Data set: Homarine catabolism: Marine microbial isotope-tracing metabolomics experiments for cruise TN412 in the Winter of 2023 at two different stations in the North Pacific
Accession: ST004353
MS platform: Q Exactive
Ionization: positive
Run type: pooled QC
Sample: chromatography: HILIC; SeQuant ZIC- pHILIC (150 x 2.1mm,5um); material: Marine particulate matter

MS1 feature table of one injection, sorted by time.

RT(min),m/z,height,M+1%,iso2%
0.04,113.060,3.5e5,-,-
0.04,81.070,3.5e5,-,-
0.04,139.112,3.0e5,-,-
0.04,97.065,2.9e5,-,-
0.04,151.112,2.6e5,-,-
0.04,129.091,2.4e5,-,-
0.04,105.070,2.3e5,-,-
0.04,136.022,2.3e5,-,-
0.04,93.070,2.2e5,-,-
0.04,117.091,2.2e5,-,-
0.04,123.117,2.0e5,-,-
0.04,135.080,1.8e5,-,-
0.04,111.080,1.8e5,-,-
0.04,127.075,1.7e5,-,-
0.04,95.017,1.7e5,-,-
0.04,127.112,1.6e5,-,-
0.04,103.076,1.6e5,-,-
0.04,129.128,1.5e5,-,-
0.04,109.029,1.5e5,-,-
0.04,137.060,1.4e5,-,-
0.04,111.044,1.4e5,-,-
0.04,113.096,1.3e5,-,-
0.04,141.091,1.3e5,-,-
0.04,109.065,1.2e5,-,-
0.04,155.107,1.1e5,-,-
0.04,215.164,9.8e4,-,-
0.04,149.096,9.0e4,-,-
0.04,157.122,8.3e4,-,-
0.04,133.101,7.7e4,-,-
0.04,137.096,7.1e4,-,-
0.04,139.039,6.8e4,-,-
0.04,160.031,6.3e4,-,-
0.04,117.055,6.1e4,-,-
0.04,143.070,6.0e4,-,-
0.04,108.045,6.0e4,-,-
0.04,125.023,4.6e4,-,-
0.04,183.174,4.4e4,-,-
0.04,141.055,4.3e4,-,-
0.04,125.133,4.1e4,-,-
0.05,121.065,3.2e5,11,-
0.05,149.023,3.0e5,-,-
0.05,69.071,3.0e5,-,-
0.05,121.101,2.6e5,-,-
0.05,143.107,2.4e5,-,-
0.05,153.127,2.2e5,-,-
0.05,123.044,2.2e5,-,-
0.05,137.133,2.0e5,-,-
0.05,257.248,1.9e5,-,-
0.05,115.112,1.8e5,-,-
0.05,297.082,1.8e5,-,-
0.05,119.086,1.7e5,-,-
0.05,391.284,1.5e5,-,-
0.05,125.096,1.4e5,-,-
0.05,86.061,1.3e5,-,-
0.05,97.102,1.2e5,-,-
0.05,143.143,1.1e5,-,-
0.05,153.091,1.1e5,-,-
0.05,167.107,9.3e4,-,-
0.05,103.039,9.1e4,-,-
0.05,131.107,8.7e4,-,-
0.05,141.127,7.7e4,-,-
0.05,159.027,7.4e4,-,-
0.05,135.044,7.3e4,-,-
0.05,133.065,6.9e4,-,-
0.05,105.034,6.7e4,-,-
0.05,126.983,6.4e4,-,-
0.05,148.039,6.1e4,-,-
0.05,71.086,5.9e4,-,-
0.05,116.053,5.8e4,-,-
0.05,298.082,5.7e4,-,-
0.05,184.043,5.6e4,-,-
0.05,94.042,5.4e4,-,-
0.05,165.091,5.4e4,-,-
0.05,104.050,4.9e4,-,-
0.07,142.996,1.6e5,-,-
0.07,125.060,7.5e4,-,-
0.08,72.045,3.1e5,-,-
0.08,109.076,2.3e5,-,-
0.08,81.045,2.3e5,-,-
0.08,95.019,2.0e5,-,-
0.08,175.054,1.4e5,-,-
0.08,76.040,1.4e5,-,-
0.08,118.069,4.7e4,-,-
0.08,98.060,4.4e4,-,-
0.10,68.050,3.0e5,-,-
0.10,94.066,1.7e5,-,-
0.12,158.165,3.3e5,-,-
0.12,125.108,3.2e5,-,-
0.12,236.072,2.6e5,-,-
0.12,116.107,2.4e5,-,-
0.12,112.076,2.4e5,-,-
0.12,141.139,2.2e5,-,-
0.12,100.051,2.1e5,-,-
0.12,168.069,1.4e5,-,-
0.12,101.108,1.4e5,-,-
0.12,89.071,1.1e5,-,-
0.12,130.086,1.1e5,-,-
0.12,136.971,8.1e4,-,-
0.12,80.949,6.2e4,-,-
0.12,204.913,5.9e4,-,-
0.12,144.138,5.1e4,-,-
0.12,319.895,4.5e4,-,-
0.12,137.107,3.9e4,-,-
0.13,184.181,3.1e5,-,-
0.13,98.097,2.7e5,-,-
0.13,397.166,2.2e5,-,-
0.13,365.104,1.6e5,-,-
0.13,410.161,1.4e5,-,-
0.13,212.936,9.7e4,-,-
0.13,423.157,8.8e4,-,-
0.13,67.042,6.6e4,-,-
0.13,140.107,4.9e4,-,-
0.13,464.883,3.9e4,-,-
0.13,486.865,3.3e4,-,-
0.15,354.099,1.9e5,-,-
0.15,340.882,1.8e5,-,-
0.15,296.918,1.6e5,-,-
0.15,212.033,1.1e5,-,-
0.15,380.874,6.9e4,-,-
0.15,130.958,6.4e4,-,-
0.15,166.975,5.9e4,-,-
0.15,145.931,4.5e4,-,-
0.15,186.918,3.7e4,-,-
0.16,184.920,3.5e5,-,-
0.16,318.900,1.4e5,-,-
0.16,252.928,7.1e4,-,-
0.16,407.150,6.2e4,-,-
0.16,380.900,6.2e4,-,-
0.16,334.944,5.6e4,-,-
0.16,286.212,5.1e4,-,-
0.16,208.939,5.1e4,-,-
0.16,526.883,4.8e4,-,-
0.16,350.848,3.2e4,-,-
0.18,268.902,3.5e4,-,-
0.20,290.884,3.0e5,-,-
0.20,334.874,1.2e5,-,-
0.20,129.957,1.1e5,-,-
0.20,435.182,1.1e5,-,-
0.20,402.882,7.0e4,-,-
0.20,80.954,6.3e4,-,-
0.20,228.910,6.0e4,-,-
0.20,396.848,5.6e4,-,-
0.20,418.856,4.4e4,-,-
0.20,480.857,4.1e4,-,-
0.20,157.097,3.2e4,-,-
0.21,146.926,2.4e5,-,-
0.21,362.093,1.3e5,-,-
0.21,520.355,1.3e5,-,-
0.21,312.892,7.5e4,-,-
0.21,94.046,6.6e4,-,-
0.21,368.098,5.2e4,-,-
0.21,372.830,4.0e4,-,-
0.21,358.919,3.8e4,-,-
0.21,542.857,3.6e4,-,-
0.23,266.866,1.5e5,-,-
0.23,356.856,1.0e5,-,-
0.23,252.890,5.4e4,-,-
0.23,91.051,3.5e4,-,-
0.24,94.930,1.2e5,-,-
0.24,162.900,7.8e4,-,-
0.24,200.894,6.7e4,-,-
0.24,60.082,6.1e4,-,-
0.26,294.952,1.5e5,-,-
0.26,306.858,7.9e4,-,-
0.26,460.270,3.5e4,-,-
0.27,108.081,8.2e4,-,-
0.27,462.821,3.4e4,-,-
0.27,310.045,3.0e4,-,-
0.27,106.066,2.8e4,-,-
0.29,64.016,1.6e5,-,-
0.29,155.107,3.3e4,-,-
0.29,176.875,3.3e4,-,-
0.29,137.082,2.9e4,-,-
0.29,152.082,2.9e4,-,-
0.30,114.092,3.3e5,-,-
0.30,436.342,5.0e4,-,-
0.30,256.059,4.5e4,-,-
0.32,122.097,5.8e4,-,-
0.32,429.279,4.7e4,-,-
0.32,130.065,4.5e4,-,-
0.33,312.229,4.7e4,-,-
0.33,136.112,4.1e4,-,-
0.33,195.088,3.7e4,-,-
0.33,105.045,3.2e4,-,-
0.35,521.359,5.0e4,-,-
0.35,112.025,3.3e4,-,-
0.35,335.978,3.3e4,-,-
0.37,428.276,1.7e5,-,-
0.37,310.926,4.9e4,-,-
0.37,115.087,2.9e4,-,-
0.37,252.025,2.8e4,-,-
0.38,310.061,3.9e4,-,-
0.38,116.071,3.3e4,-,-
0.40,270.038,4.5e4,-,-
0.40,228.123,4.3e4,-,-
0.40,112.420,3.6e4,-,-
0.40,492.324,2.8e4,-,-
0.43,194.085,3.1e5,-,-
0.43,108.081,7.9e4,-,-
0.43,153.139,3.3e4,-,-
0.45,257.153,1.3e5,-,-
0.45,340.268,8.7e4,-,-
0.46,96.089,3.0e5,-,-
0.46,116.017,3.1e4,-,-
0.48,104.071,2.8e5,-,-
0.48,89.108,9.2e4,-,-
0.48,102.055,3.0e4,-,-
0.48,122.060,2.8e4,-,-
0.49,139.112,3.1e4,-,-
0.51,384.358,3.0e4,-,-
0.52,93.041,6.7e4,-,-
0.54,91.030,7.3e4,-,-
0.60,75.056,1.1e5,-,-
0.61,88.113,9.5e4,-,-
0.63,342.108,9.5e4,-,-
0.63,112.200,3.3e4,-,-
0.64,112.175,5.6e4,-,-
0.64,219.047,3.2e4,-,-
0.66,94.046,9.7e4,-,-
0.67,125.090,2.9e4,-,-
0.71,343.295,4.1e4,-,-
0.72,89.108,7.0e4,-,-
0.72,153.139,3.1e4,-,-
0.78,112.050,3.7e4,-,-
0.81,122.071,1.0e5,-,-
0.81,358.234,7.6e4,-,-
0.81,139.098,4.2e4,-,-
0.81,117.102,3.2e4,-,-
0.81,126.103,2.9e4,-,-
0.81,116.071,2.9e4,-,-
0.83,304.248,3.2e4,-,-
0.83,223.096,3.2e4,-,-
0.83,213.094,2.8e4,-,-
0.86,159.030,3.6e4,-,-
0.86,217.107,2.9e4,-,-
0.87,81.045,1.1e5,-,-
0.87,95.024,9.1e4,-,-
0.87,114.066,3.8e4,-,-
0.89,288.944,5.1e4,-,-
0.90,105.045,4.1e4,-,-
0.92,112.421,3.7e4,-,-
0.93,68.050,3.2e4,-,-
0.95,114.119,1.4e5,-,-
1.00,96.089,3.3e5,-,-
1.00,132.102,3.1e4,-,-
1.01,112.200,3.2e4,-,-
1.03,112.051,4.0e4,-,-
1.03,492.324,3.6e4,-,-
1.03,362.023,2.8e4,-,-
1.04,91.030,7.9e4,-,-
1.06,302.305,3.2e4,-,-
1.07,113.109,1.9e5,-,-
1.07,338.056,4.9e4,-,-
1.07,69.045,3.6e4,-,-
1.09,112.420,3.9e4,-,-
1.09,199.180,3.6e4,-,-
1.09,112.175,3.0e4,-,-
1.12,420.145,3.1e4,-,-
1.12,112.025,3.1e4,-,-
1.13,124.087,3.2e5,-,-
1.16,312.040,2.9e4,-,-
1.20,315.301,3.2e4,-,-
1.21,708.511,4.6e4,54,-
1.21,680.479,3.9e4,-,-
1.21,554.176,3.1e4,-,-
1.23,124.087,2.9e5,-,-
1.23,95.024,8.6e4,-,-
1.23,293.692,5.0e4,-,-
1.24,112.421,3.9e4,-,-
1.24,112.050,3.9e4,-,-
1.24,500.379,3.1e4,-,-
1.24,223.064,2.9e4,-,-
1.26,485.359,6.7e4,-,-
1.27,293.191,1.3e5,-,-
1.27,684.343,4.2e4,-,-
1.27,265.196,3.1e4,-,-
1.29,415.211,1.1e5,37,-
1.29,228.232,3.9e4,-,-
1.29,112.200,3.2e4,-,-
1.32,522.294,4.7e4,-,-
1.33,96.089,3.4e5,-,-
1.33,460.271,1.9e5,36,-
1.33,212.074,5.4e4,-,-
1.33,112.051,5.3e4,-,-
1.33,596.327,5.1e4,-,-
1.33,116.017,3.2e4,-,-
1.33,72.045,2.9e4,-,-
1.35,442.337,8.5e4,-,-
1.35,464.252,5.7e4,-,-
1.35,367.269,5.4e4,-,-
1.35,393.194,4.5e4,-,-
1.35,294.206,4.2e4,-,-
1.36,128.082,6.0e4,-,-
1.36,60.045,5.5e4,-,-
1.36,126.066,3.5e4,-,-
1.38,445.233,8.9e4,34,-
1.38,141.114,3.1e4,-,-
1.39,364.197,6.9e4,-,-
1.41,514.286,3.0e5,-,-
1.41,433.242,2.2e5,27,-
1.41,392.191,1.9e5,-,-
1.41,384.296,1.7e5,-,-
1.41,112.087,1.4e5,-,-
1.42,105.070,8.6e4,-,-
1.42,112.175,5.6e4,-,-
1.42,303.144,4.7e4,-,-
1.42,352.197,4.2e4,-,-
1.44,406.210,1.0e5,-,-
1.44,317.215,5.6e4,-,-
1.44,380.243,4.1e4,-,-
1.44,376.248,3.5e4,-,-
1.44,540.301,3.3e4,-,-
1.44,324.217,2.9e4,-,-
1.46,515.289,7.7e4,-,-
1.46,354.285,7.5e4,-,-
1.46,408.223,4.6e4,-,-
1.46,169.086,3.7e4,-,-
1.47,405.211,1.4e5,-,-
1.47,105.070,7.9e4,-,-
1.47,416.228,5.8e4,-,-
1.47,177.055,5.2e4,-,-
1.47,318.300,3.4e4,-,-
1.47,338.217,3.2e4,-,-
1.47,356.243,3.1e4,-,-
1.47,325.126,2.8e4,-,-
1.49,348.202,1.0e5,-,-
1.49,586.307,9.0e4,24,-
1.49,280.191,3.7e4,-,-
1.49,384.238,3.0e4,-,-
1.49,104.037,2.9e4,-,-
1.50,316.212,2.9e5,-,-
1.50,326.254,1.0e5,-,-
1.50,78.956,8.1e4,-,-
1.50,295.190,4.8e4,-,-
1.50,340.248,4.0e4,-,-
1.50,330.264,3.9e4,-,-
1.50,316.284,3.8e4,-,-
1.50,302.269,3.8e4,-,-
1.50,235.081,3.6e4,-,-
1.50,385.299,3.4e4,-,-
1.50,382.259,3.3e4,-,-
1.50,640.317,2.8e4,-,-
1.52,309.227,2.0e5,22,-
1.52,275.277,1.6e5,-,-
1.52,324.238,6.2e4,-,-
1.52,324.202,5.8e4,-,-
1.52,315.196,5.1e4,-,-
1.52,296.243,4.7e4,-,-
1.52,181.122,4.2e4,-,-
1.52,249.185,4.0e4,-,-
1.52,163.075,3.9e4,-,-
1.52,252.046,3.7e4,-,-
1.52,200.201,3.4e4,-,-
1.52,317.175,3.0e4,-,-
1.52,406.243,2.9e4,-,-
1.53,191.128,6.0e4,-,-
1.53,101.060,5.8e4,-,-
1.53,421.258,4.3e4,-,-
1.53,364.212,4.1e4,-,-
1.53,313.143,3.7e4,-,-
1.53,352.248,3.0e4,-,-
1.53,376.199,2.9e4,-,-
1.55,259.148,3.4e5,15,-
1.55,158.154,1.5e5,-,-
1.55,251.201,5.2e4,-,-
1.55,191.164,4.6e4,-,-
1.55,380.280,3.2e4,-,-
1.55,362.233,3.0e4,-,-
1.56,113.110,1.7e5,-,-
1.56,351.221,5.3e4,-,-
1.56,221.671,3.3e4,-,-
1.56,305.159,2.9e4,-,-
1.58,287.149,2.8e5,17,-
1.58,251.185,1.2e5,-,-
1.58,228.196,9.1e4,-,-
1.58,207.159,5.3e4,-,-
1.58,197.154,4.3e4,-,-
1.58,394.207,3.3e4,-,-
1.58,538.286,3.3e4,-,-
1.58,450.233,2.9e4,-,-
1.58,321.206,2.8e4,-,-
1.59,410.202,1.2e5,23,-
1.59,271.115,5.7e4,-,-
1.59,269.211,4.3e4,-,-
1.59,155.070,4.0e4,-,-
1.59,310.186,3.6e4,-,-
1.59,225.149,3.5e4,-,-
1.59,208.191,2.9e4,-,-
1.59,332.279,2.9e4,-,-
1.61,350.217,2.9e5,-,-
1.61,113.109,1.5e5,-,-
1.61,322.186,1.4e5,-,-
1.61,173.081,1.3e5,-,-
1.61,234.134,1.2e5,-,-
1.61,370.207,1.1e5,-,-
1.61,229.107,9.1e4,-,-
1.61,139.112,7.2e4,-,-
1.61,451.217,7.1e4,-,-
1.61,300.217,7.0e4,-,-
1.61,368.228,6.6e4,-,-
